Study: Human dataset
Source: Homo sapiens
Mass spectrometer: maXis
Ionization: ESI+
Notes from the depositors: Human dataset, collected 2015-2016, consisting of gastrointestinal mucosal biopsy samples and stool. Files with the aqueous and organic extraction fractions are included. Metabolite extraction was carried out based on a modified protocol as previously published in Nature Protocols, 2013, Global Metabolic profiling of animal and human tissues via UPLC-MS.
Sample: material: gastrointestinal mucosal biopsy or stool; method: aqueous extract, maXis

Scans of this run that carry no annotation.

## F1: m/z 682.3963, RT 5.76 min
265.159 4
230.107 3
223.147 4
221.132 11
219.117 4
201.119 4
199.119 9
190.118 3
184.102 4
178.111 5
177.107 40
175.092 10
173.087 4
159.090 4
155.094 16
146.091 24
144.071 6
136.075 4
134.086 5
133.082 100
129.098 13
124.076 34
120.078 8
117.088 3
113.055 5
111.069 4
110.068 3
102.065 26

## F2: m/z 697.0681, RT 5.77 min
221.133 12
199.120 6
188.099 4
178.111 5
177.107 45
175.091 6
168.101 5
166.085 6
159.097 3
155.094 22
146.090 21
144.072 5
134.086 6
133.083 100
131.066 4
124.077 40
117.088 4
115.074 5
113.057 4
111.071 4
102.065 31

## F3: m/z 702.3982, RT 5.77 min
569.299 3
331.161 3
309.182 3
265.156 6
243.143 3
221.132 20
210.109 7
199.120 7
190.115 5
188.098 15
178.110 6
177.107 51
175.092 6
168.100 8
166.085 19
159.097 3
155.094 13
146.090 21
144.072 25
136.073 4
134.086 4
133.082 100
131.067 4
129.099 6
124.077 22
120.077 4
117.087 4
102.065 26

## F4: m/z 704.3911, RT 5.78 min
481.247 4
437.222 5
393.198 8
265.159 6
221.132 20
210.112 4
199.120 7
199.090 4
188.098 10
178.111 7
177.107 58
175.090 6
168.102 9
166.086 19
159.095 5
155.094 14
146.089 15
144.073 23
134.086 5
133.082 100
131.067 5
129.098 6
124.077 38
120.077 5
117.088 4
113.057 4
110.067 5
102.065 38

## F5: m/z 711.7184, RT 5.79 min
265.147 4
221.123 17
199.113 8
188.091 3
178.102 4
177.101 64
175.085 7
168.096 8
166.078 10
159.090 3
155.089 23
146.084 21
144.067 11
136.066 3
134.080 8
133.078 100
131.061 6
129.093 4
124.073 33
120.073 4
117.084 6
113.053 4
111.066 5
102.061 33

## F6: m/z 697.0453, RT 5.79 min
524.264 5
487.240 5
393.198 5
325.174 5
297.144 6
240.121 6
228.120 7
226.144 10
221.126 7
201.115 5
199.116 14
177.100 30
175.086 9
170.052 5
159.089 6
155.109 7
155.089 18
146.085 18
136.067 12
134.079 8
133.077 100
129.094 19
124.073 31
120.073 6
117.083 13
111.068 17
110.064 15
102.061 39

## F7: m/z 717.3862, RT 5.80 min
437.207 6
394.187 5
349.160 6
331.151 5
265.148 7
221.123 23
210.102 9
199.112 13
188.091 17
178.104 13
177.101 73
175.083 7
168.096 12
166.079 30
155.088 23
146.084 31
144.068 41
136.066 8
135.090 6
134.082 6
133.078 100
131.062 7
129.093 10
124.073 31
120.072 8
111.067 5
110.065 8
102.061 26

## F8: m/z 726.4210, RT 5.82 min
265.158 3
221.132 10
210.111 4
199.120 6
188.098 5
178.110 4
177.107 54
175.092 7
168.102 7
166.085 10
159.096 4
155.095 20
146.090 27
144.073 14
134.086 7
133.083 100
131.067 5
129.099 5
124.078 39
117.088 6
115.075 3
111.070 4
110.068 3
102.065 39

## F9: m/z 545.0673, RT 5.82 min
221.133 7
178.112 4
177.108 47
175.091 9
168.102 7
159.096 4
155.095 13
146.090 23
144.072 5
134.086 7
133.083 100
131.065 6
125.078 3
124.078 38
117.087 5
113.057 4
111.070 5
102.065 54
89.058 3

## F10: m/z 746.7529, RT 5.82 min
657.346 6
437.223 6
375.189 7
331.165 6
309.180 6
265.157 11
254.137 12
232.124 19
221.133 33
210.111 20
199.117 6
188.098 37
178.111 7
177.108 72
175.091 6
168.104 7
166.086 52
155.096 14
146.092 18
144.073 68
136.072 7
134.086 7
133.083 100
129.099 11
124.078 19
120.078 7
117.087 6
102.065 15

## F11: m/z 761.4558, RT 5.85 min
745.427 5
701.401 7
419.237 5
393.214 5
309.195 6
265.168 16
254.143 13
232.132 16
221.141 32
210.120 25
199.125 8
188.105 33
178.118 5
177.114 78
175.098 12
168.109 10
166.091 41
155.100 19
146.095 16
144.079 57
136.079 6
134.091 13
133.088 100
131.071 8
129.103 8
124.083 23
120.082 6
102.070 15

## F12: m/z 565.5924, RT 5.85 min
221.141 9
178.118 4
177.114 45
175.098 5
168.109 5
166.091 3
159.103 3
155.101 14
146.096 24
144.078 6
134.091 7
133.088 100
131.071 4
124.082 36
117.092 4
111.074 4
102.069 46

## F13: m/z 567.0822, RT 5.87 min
221.133 6
178.112 4
177.108 37
175.091 6
168.103 6
159.097 3
155.095 13
146.090 23
134.087 4
133.083 100
131.068 6
124.077 33
117.088 7
113.058 4
111.071 8
102.065 51

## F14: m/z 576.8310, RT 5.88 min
221.133 8
199.120 3
178.111 4
177.108 46
175.091 6
168.103 5
166.085 4
155.096 16
146.090 20
144.073 8
134.087 4
133.083 100
131.066 4
124.078 36
117.088 4
115.073 3
113.057 3
111.070 6
102.065 48

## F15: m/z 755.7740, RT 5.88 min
753.410 8
265.153 7
237.125 7
221.133 24
217.130 7
201.119 10
199.118 10
197.124 6
190.115 8
178.110 10
177.107 49
175.090 10
173.126 8
168.101 14
166.084 8
159.093 11
155.096 15
146.090 37
136.073 12
134.085 9
133.083 100
131.066 8
129.099 19
124.077 34
120.078 16
110.069 10
102.066 47
101.067 8

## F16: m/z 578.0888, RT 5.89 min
221.134 11
178.112 5
177.108 50
175.091 6
168.103 6
159.096 4
155.095 11
146.090 23
144.073 9
134.086 8
133.083 100
131.068 8
124.078 43
117.089 4
113.057 4
111.071 6
102.065 62
89.059 4

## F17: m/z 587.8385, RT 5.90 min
221.133 7
199.120 4
177.108 43
175.092 5
168.102 5
155.096 16
146.091 18
144.074 4
134.087 7
133.083 100
131.068 5
124.078 37
117.088 4
111.070 6
102.066 46

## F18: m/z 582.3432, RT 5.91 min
558.002 6
481.251 8
437.224 7
393.195 9
349.179 7
327.197 6
239.144 6
221.132 13
190.115 6
188.095 7
178.112 12
177.107 61
175.092 9
168.101 13
166.088 10
155.097 15
146.091 30
144.074 24
143.068 8
134.089 7
133.083 100
131.071 6
124.077 39
120.077 7
117.089 13
115.072 7
111.071 6
102.065 60

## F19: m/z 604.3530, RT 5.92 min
569.301 6
525.278 7
481.251 7
437.226 6
393.200 5
349.174 5
243.114 3
221.133 13
210.111 4
190.116 7
188.098 10
178.112 5
177.108 57
175.092 5
168.103 8
166.087 16
155.096 11
146.091 23
144.073 23
134.086 7
133.083 100
131.066 6
124.078 36
117.089 5
102.065 40

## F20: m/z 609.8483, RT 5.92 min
569.300 7
525.277 6
481.250 7
437.227 6
393.201 7
265.158 6
232.123 7
221.133 17
210.112 10
196.082 5
190.115 7
188.099 19
178.111 9
177.108 79
175.090 6
174.070 6
168.103 15
166.086 32
155.095 16
152.056 6
146.091 28
144.074 42
134.086 8
133.083 100
131.064 9
124.078 32
117.089 6
102.066 36

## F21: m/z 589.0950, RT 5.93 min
466.218 3
465.215 10
464.207 11
421.222 4
348.197 4
221.132 6
178.110 8
177.108 43
175.092 3
168.103 4
159.098 3
155.095 20
146.091 22
144.073 6
134.087 6
133.083 100
131.066 9
124.078 42
117.089 10
115.074 5
113.058 4
111.070 5
110.070 3
102.065 54

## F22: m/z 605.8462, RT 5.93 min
569.308 4
525.277 5
481.250 6
437.225 5
393.200 6
349.175 6
265.158 3
221.133 12
199.119 5
190.117 6
188.098 5
178.112 5
177.108 48
175.092 6
168.103 9
166.086 9
155.096 13
146.091 23
144.074 19
134.087 5
133.083 100
131.067 5
124.078 35
117.089 5
111.071 4
102.065 36

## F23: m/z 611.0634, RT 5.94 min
221.117 7
178.099 3
177.095 38
175.080 4
168.091 6
155.084 15
146.080 18
144.063 3
134.077 4
133.074 100
131.057 5
124.069 35
117.080 5
111.062 4
102.058 48

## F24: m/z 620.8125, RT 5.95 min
557.964 6
539.956 20
477.945 7
475.947 5
455.946 5
437.192 3
415.934 3
393.933 4
331.922 3
221.117 9
199.106 6
188.085 4
178.099 4
177.096 50
175.080 5
168.090 7
166.074 7
155.084 14
146.080 24
144.063 13
134.077 4
133.074 100
131.056 3
124.069 31
117.080 4
111.062 4
102.058 36

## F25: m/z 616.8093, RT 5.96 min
613.283 5
569.259 5
525.238 6
481.218 7
437.194 7
393.173 8
349.151 5
283.150 4
265.138 4
221.117 13
199.106 6
199.076 4
190.102 4
188.085 8
178.099 5
177.096 63
175.080 11
168.091 8
166.074 19
155.084 16
146.080 29
144.063 24
134.077 5
133.074 100
131.058 8
124.069 44
117.079 5
102.058 48

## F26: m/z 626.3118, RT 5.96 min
623.975 4
622.974 8
613.282 4
525.239 4
481.217 3
437.193 5
393.172 4
349.152 4
265.140 3
221.118 15
199.106 5
190.103 4
188.085 6
178.099 5
177.096 57
175.079 6
168.091 10
166.074 16
155.084 16
146.080 27
144.063 24
134.077 6
133.074 100
131.057 6
124.069 35
117.081 4
102.058 44

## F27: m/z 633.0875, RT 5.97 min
265.147 3
221.123 12
210.101 3
199.112 5
188.090 5
178.103 4
177.100 61
175.084 5
168.095 7
166.079 10
155.088 21
146.084 25
144.067 15
134.080 7
133.077 100
131.060 5
124.072 33
117.084 5
111.066 4
102.061 40

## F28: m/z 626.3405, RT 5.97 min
623.994 5
622.990 14
525.251 4
481.231 5
437.204 4
393.181 4
349.159 4
309.169 3
221.123 12
210.101 3
199.110 5
190.106 4
188.090 7
178.104 6
177.100 51
175.084 4
168.095 11
166.079 11
155.088 13
146.084 29
144.067 18
134.080 5
133.077 100
131.061 6
124.072 39
117.083 5
111.064 4
102.061 46

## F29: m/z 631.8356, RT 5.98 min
265.146 3
221.123 9
199.112 5
178.103 5
177.101 52
175.084 5
168.096 6
166.078 3
159.090 3
155.089 17
146.084 23
144.067 6
134.080 7
133.077 100
131.061 5
124.072 36
117.084 4
113.052 4
111.065 3
102.061 45

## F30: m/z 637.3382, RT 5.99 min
569.278 3
525.254 4
481.229 4
437.204 5
393.183 6
349.159 3
265.148 3
221.123 13
199.112 4
190.107 5
188.090 5
178.103 5
177.100 52
175.084 5
168.096 7
166.079 13
155.088 14
146.084 24
144.067 17
134.081 6
133.077 100
131.061 5
124.072 34
117.082 6
113.052 3
111.066 4
102.061 44
